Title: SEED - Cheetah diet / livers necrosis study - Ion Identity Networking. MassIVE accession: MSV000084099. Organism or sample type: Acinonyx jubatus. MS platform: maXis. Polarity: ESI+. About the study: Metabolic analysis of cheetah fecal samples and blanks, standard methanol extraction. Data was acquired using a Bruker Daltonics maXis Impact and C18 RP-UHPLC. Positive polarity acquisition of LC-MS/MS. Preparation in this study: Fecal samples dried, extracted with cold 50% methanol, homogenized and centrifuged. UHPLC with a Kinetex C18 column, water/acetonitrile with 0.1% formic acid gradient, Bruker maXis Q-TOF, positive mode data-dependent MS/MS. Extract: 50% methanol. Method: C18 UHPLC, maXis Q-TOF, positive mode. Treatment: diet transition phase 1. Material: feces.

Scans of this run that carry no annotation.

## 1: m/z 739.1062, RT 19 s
strong (>30%): 118.0862 622.0268
medium (5-30%): 100.0744 101.0608 119.0895 162.0525 623.0267

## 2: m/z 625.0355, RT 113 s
strong (>30%): 622.0289
medium (5-30%): 540.0063 623.0322
weak (<5%): 393.9702 455.9885 475.9951 477.9894 558.0161

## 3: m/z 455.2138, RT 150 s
strong (>30%): 195.0770 223.0721
medium (5-30%): 116.0716 196.0798 224.0740 294.1456 322.1395
weak (<5%): 72.0810 120.0440 161.0724

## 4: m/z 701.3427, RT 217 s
strong (>30%): 267.1163 293.0948
medium (5-30%): 104.0527 159.0581 220.1351 245.1854 248.1273 275.1401 294.1000 406.1813

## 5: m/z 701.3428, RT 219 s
strong (>30%): 293.0958
medium (5-30%): 104.0524 159.0582 189.0698 220.1308 245.1857 248.1288 267.1172 275.1386 406.1808

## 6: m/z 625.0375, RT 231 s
strong (>30%): 622.0287
medium (5-30%): 540.0061 623.0317
weak (<5%): 455.9882 475.9936 477.9893 558.0172

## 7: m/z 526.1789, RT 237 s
strong (>30%): 485.1515 503.1621
medium (5-30%): 387.1858 405.1962 486.1575 504.1666 505.1619 521.1710
weak (<5%): 369.1765 423.2020

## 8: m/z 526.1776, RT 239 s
strong (>30%): 485.1509 503.1638
medium (5-30%): 148.0040 405.1983 486.1518 504.1670 521.1713 522.1663
weak (<5%): 369.1700 505.1527

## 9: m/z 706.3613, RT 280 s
strong (>30%): 458.2083 459.2121 706.3595
medium (5-30%): 583.2898
weak (<5%): 398.1876 460.2101 554.2404 582.2957

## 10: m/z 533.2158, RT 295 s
strong (>30%): 142.9382 413.2680
medium (5-30%): 414.2689 417.2394 418.2442 435.2533 533.2132
weak (<5%): 160.9486 431.2703 531.1959

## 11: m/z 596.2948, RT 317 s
strong (>30%): 596.2919
medium (5-30%): 578.2791 594.2743
weak (<5%): 485.0023 576.2631 579.2828 580.2917

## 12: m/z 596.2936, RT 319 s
strong (>30%): 596.2944
medium (5-30%): 563.2690 578.2806 581.2871 594.2784
weak (<5%): 463.2837 499.3151 544.3510 545.2535 558.0081

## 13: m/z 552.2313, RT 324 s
strong (>30%): 395.2255 413.2372 431.2469 493.1926 511.2031 529.2131
medium (5-30%): 396.2290 414.2426 494.1959 512.2076

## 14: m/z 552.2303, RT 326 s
strong (>30%): 395.2269 413.2378 431.2464 493.1929 511.2031 529.2134
medium (5-30%): 414.2404 494.1948 512.2084 547.2226

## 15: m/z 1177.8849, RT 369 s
strong (>30%): 357.2795 358.2828
medium (5-30%): 339.2693 355.2619 373.2758 374.2765 375.2894 783.5765 785.5923
weak (<5%): 376.2924

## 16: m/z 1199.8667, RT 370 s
strong (>30%): 413.2667 414.2708 415.2823
medium (5-30%): 416.2862 807.5751
weak (<5%): 433.2951 805.5517 808.5698

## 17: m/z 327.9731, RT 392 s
strong (>30%): 142.0051 264.9851 291.9953 327.9729
medium (5-30%): 116.9931 140.9994 144.0027 266.9830 293.0000 295.0019

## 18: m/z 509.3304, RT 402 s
strong (>30%): 165.0919 245.0477
medium (5-30%): 166.0939 205.1239 206.1274 246.0490 285.0783 286.0829 489.2937
weak (<5%): 109.1004

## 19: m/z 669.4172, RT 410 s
strong (>30%): 669.4176
medium (5-30%): 622.0327
weak (<5%): 623.0281

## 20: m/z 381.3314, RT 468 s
strong (>30%): 381.3286
medium (5-30%): 111.0373 127.0328 129.0488 145.0443 363.3210 365.2988

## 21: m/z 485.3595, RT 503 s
strong (>30%): 485.3600

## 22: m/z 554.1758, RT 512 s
strong (>30%): 223.0633 225.0435 281.0502 285.0117 299.0616 355.0696 356.0693 550.6271 551.6340
medium (5-30%): 199.1316

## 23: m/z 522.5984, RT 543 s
strong (>30%): 522.5979
weak (<5%): 381.2956

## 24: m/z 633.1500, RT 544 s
strong (>30%): 633.1490
medium (5-30%): 357.0694
weak (<5%): 223.0637 285.0083 287.0072 301.0585 355.0715 356.0689 358.0692 361.0273

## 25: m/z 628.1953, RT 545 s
strong (>30%): 223.0640 285.0102 299.0613 355.0698 356.0698
medium (5-30%): 225.0440 281.0511 357.0677 359.0278 371.1013

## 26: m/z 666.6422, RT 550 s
strong (>30%): 311.2942
medium (5-30%): 171.0126 309.2824 310.2839 312.2981 313.3064 664.6265 666.6329
weak (<5%): 391.3127 663.4525

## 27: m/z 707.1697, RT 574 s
strong (>30%): 707.1680
weak (<5%): 223.0628 225.0584 285.0114 299.0645 355.0701 356.0706 357.0690 361.0293 373.1010

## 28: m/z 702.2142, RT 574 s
strong (>30%): 223.0641 299.0622 355.0695 356.0708 359.0278 371.1017
medium (5-30%): 225.0434 281.0491 285.0111 357.0707

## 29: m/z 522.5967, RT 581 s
strong (>30%): 522.5974

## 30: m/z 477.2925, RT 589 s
strong (>30%): 253.0431 309.1060 365.1660
medium (5-30%): 91.0533 147.1184 184.8876 271.0543 310.1058 366.1721 462.2644

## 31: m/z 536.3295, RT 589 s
strong (>30%): 253.0430 282.2800 309.1065 365.1684
medium (5-30%): 281.2937 283.2828 299.3044 366.1690 421.2265 499.2747

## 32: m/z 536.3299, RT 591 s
strong (>30%): 282.2794 365.1671
medium (5-30%): 253.0423 281.2976 283.2841 299.3063 309.1038 366.1725 381.7975 499.2716

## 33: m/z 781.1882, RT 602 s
strong (>30%): 781.1868
medium (5-30%): 355.0713 356.0686 357.0688
weak (<5%): 223.0628 299.0645 301.0610 359.0275 371.1023 373.0997

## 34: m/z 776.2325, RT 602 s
strong (>30%): 299.0615 355.0695 356.0699 371.1008
medium (5-30%): 223.0634 285.0109 300.0634 357.0675 359.0265 429.0889

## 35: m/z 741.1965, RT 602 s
strong (>30%): 149.0439 281.0515 299.0609 359.0289
medium (5-30%): 225.0441 239.0957 300.0639 341.0158 355.0702 415.0332

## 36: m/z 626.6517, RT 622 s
strong (>30%): 623.0329 624.0359
medium (5-30%): 190.9004 476.9923 478.9911 540.0034 541.0120 542.0074 622.0351 625.0340

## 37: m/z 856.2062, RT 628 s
strong (>30%): 355.0697 357.0683 856.2076
medium (5-30%): 285.0091 299.0617 356.0667 358.0663 359.0332 372.1010 430.0968

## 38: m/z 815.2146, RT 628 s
strong (>30%): 239.0958 281.0514 299.0630 355.0693
medium (5-30%): 225.0419 285.0102 300.0627 356.0680 359.0266 415.0378

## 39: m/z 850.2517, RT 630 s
strong (>30%): 299.0624 355.0702 356.0703 359.0277 371.1017
medium (5-30%): 223.0645 285.0098 357.0684 429.0900 445.1219

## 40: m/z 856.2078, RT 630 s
strong (>30%): 856.2058
medium (5-30%): 223.0639 299.0535 300.0696 355.0714 356.0703 357.0655 361.0237 371.1037 373.0997

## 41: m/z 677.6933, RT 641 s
strong (>30%): 166.1223 184.1324 242.2836 270.3160 677.6919
medium (5-30%): 243.2831 271.3221 408.3916 435.4354 436.4178

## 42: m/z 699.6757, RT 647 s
strong (>30%): 699.6719
medium (5-30%): 190.9022 355.0702
weak (<5%): 697.6032

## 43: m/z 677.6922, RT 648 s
strong (>30%): 166.1222 184.1340 242.2843 270.3152 677.6926
medium (5-30%): 138.1279 407.4015 408.3880 435.4298 436.4182

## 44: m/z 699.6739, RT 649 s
strong (>30%): 699.6732
weak (<5%): 190.9027 359.0283

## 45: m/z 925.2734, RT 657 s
strong (>30%): 355.0708 356.0703 359.0285 371.1025 429.0894
medium (5-30%): 223.0644 299.0603 357.0682 372.1035 922.0097

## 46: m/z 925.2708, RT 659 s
strong (>30%): 355.0712 371.1005 922.0084
medium (5-30%): 223.0665 299.0598 356.0696 357.0685 359.0275 372.1025 429.0876

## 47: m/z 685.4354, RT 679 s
strong (>30%): 685.4379
weak (<5%): 683.5359

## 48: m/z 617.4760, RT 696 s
strong (>30%): 559.5201 560.5190
medium (5-30%): 540.0047 561.5214 615.5826
weak (<5%): 455.9894 476.0028 477.9909 558.0264 615.4575

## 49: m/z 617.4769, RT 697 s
strong (>30%): 559.5183 560.5226
medium (5-30%): 477.9872 540.0068 558.0147 561.5229 615.5745
weak (<5%): 415.9750 455.9893 475.9967
